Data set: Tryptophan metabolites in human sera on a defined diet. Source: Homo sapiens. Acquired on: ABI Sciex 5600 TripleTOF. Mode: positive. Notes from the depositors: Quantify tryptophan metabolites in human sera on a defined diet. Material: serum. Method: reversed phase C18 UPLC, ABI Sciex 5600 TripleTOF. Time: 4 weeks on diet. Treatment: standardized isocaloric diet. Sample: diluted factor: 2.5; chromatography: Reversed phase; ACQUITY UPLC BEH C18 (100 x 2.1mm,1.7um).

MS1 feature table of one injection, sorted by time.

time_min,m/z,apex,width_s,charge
15.72,299.175,2.0e2,14,-
15.72,222.172,2.0e2,28,-
15.72,178.182,1.5e2,23,-
15.72,179.161,1.1e2,11,-
15.76,433.421,7.5e2,14,-
15.76,415.325,6.9e2,46,-
15.76,165.181,6.0e2,11,-
15.76,324.328,5.4e2,16,-
15.76,487.399,4.6e2,18,-
15.76,466.232,4.2e2,7,-
15.76,151.163,4.1e2,16,-
15.76,442.356,3.7e2,92,-
15.76,415.407,3.7e2,11,-
15.76,137.145,3.3e2,16,-
15.76,323.298,2.8e2,11,-
15.76,336.169,2.7e2,60,-
15.76,359.342,2.7e2,23,-
15.76,420.370,2.7e2,85,-
15.76,452.438,2.5e2,12,-
15.76,384.373,2.2e2,11,-
15.76,350.239,2.2e2,18,-
15.76,477.372,1.9e2,37,-
15.76,293.244,1.8e2,28,-
15.76,221.177,1.8e2,37,-
15.76,327.117,1.3e2,25,-
15.76,291.264,1.1e2,9,-
15.79,393.134,7.0e2,11,-
15.79,329.308,4.3e2,14,-
15.79,423.398,2.2e2,30,-
15.79,255.261,2.0e2,14,-
15.79,262.284,1.8e2,34,-
15.79,335.262,1.2e2,18,-
15.79,351.221,1.1e2,37,-
15.83,150.145,2.3e2,14,-
15.83,221.251,8.9e1,18,-
15.87,67.033,1.1e3,11,-
15.87,341.307,1.0e3,12,-
15.87,297.276,9.2e2,9,-
15.87,366.342,5.7e2,14,-
15.87,55.045,5.4e2,23,-
15.87,367.344,3.3e2,64,-
15.87,437.399,2.4e2,28,-
15.87,430.378,2.0e2,14,-
15.87,415.203,1.6e2,9,-
15.91,489.385,4.0e2,18,-
15.91,465.415,3.0e2,37,-
15.91,429.295,2.1e2,18,-
15.91,280.194,1.7e2,14,-
15.91,350.293,1.4e2,16,-
15.95,423.323,9.3e2,14,-
15.95,383.339,4.8e2,71,-
15.95,235.232,4.0e2,14,-
15.95,253.245,3.9e2,9,-
15.95,217.218,2.3e2,23,-
15.95,171.173,2.1e2,14,-
15.95,336.223,2.1e2,16,-
15.95,339.329,1.6e2,9,-
15.95,151.127,1.6e2,21,-
15.95,133.113,1.4e2,55,-
15.99,184.189,1.0e3,30,-
15.99,170.171,7.8e2,28,-
15.99,224.225,6.8e2,28,1
15.99,142.136,5.7e2,34,-
15.99,364.260,4.6e2,16,-
15.99,156.152,3.5e2,28,-
15.99,182.175,3.0e2,34,-
15.99,360.363,2.3e2,16,-
15.99,262.182,1.7e2,21,-
15.99,253.208,1.3e2,57,-
15.99,381.236,1.1e2,23,-
16.02,159.625,8.3e2,21,2
16.02,156.154,7.8e2,30,-
16.02,210.208,6.9e2,28,-
16.02,435.324,5.1e2,11,-
16.02,128.119,4.1e2,25,-
16.02,299.274,3.9e2,18,-
16.02,238.243,3.6e2,14,-
16.02,285.312,3.0e2,16,-
16.02,212.224,2.8e2,48,-
16.02,387.297,2.7e2,11,-
16.02,463.434,1.8e2,16,-
16.02,84.003,1.8e2,71,-
16.02,203.201,1.3e2,25,-
16.02,237.137,1.1e2,55,-
16.02,293.209,9.1e1,23,-
16.02,417.292,8.0e1,25,-
16.02,127.123,8.0e1,18,-
16.06,199.116,2.0e2,60,-
16.10,179.198,6.9e2,30,-
16.10,182.173,3.9e2,18,-
16.10,161.149,2.5e2,41,-
16.10,168.156,2.5e2,32,-
16.10,304.288,2.4e2,23,-
16.10,280.191,2.0e2,25,-
16.10,267.299,2.0e2,23,-
16.10,351.342,1.9e2,14,-
16.10,356.336,1.8e2,30,-
16.10,154.138,1.8e2,28,-
16.10,262.438,1.8e2,23,-
16.10,382.237,1.6e2,30,-
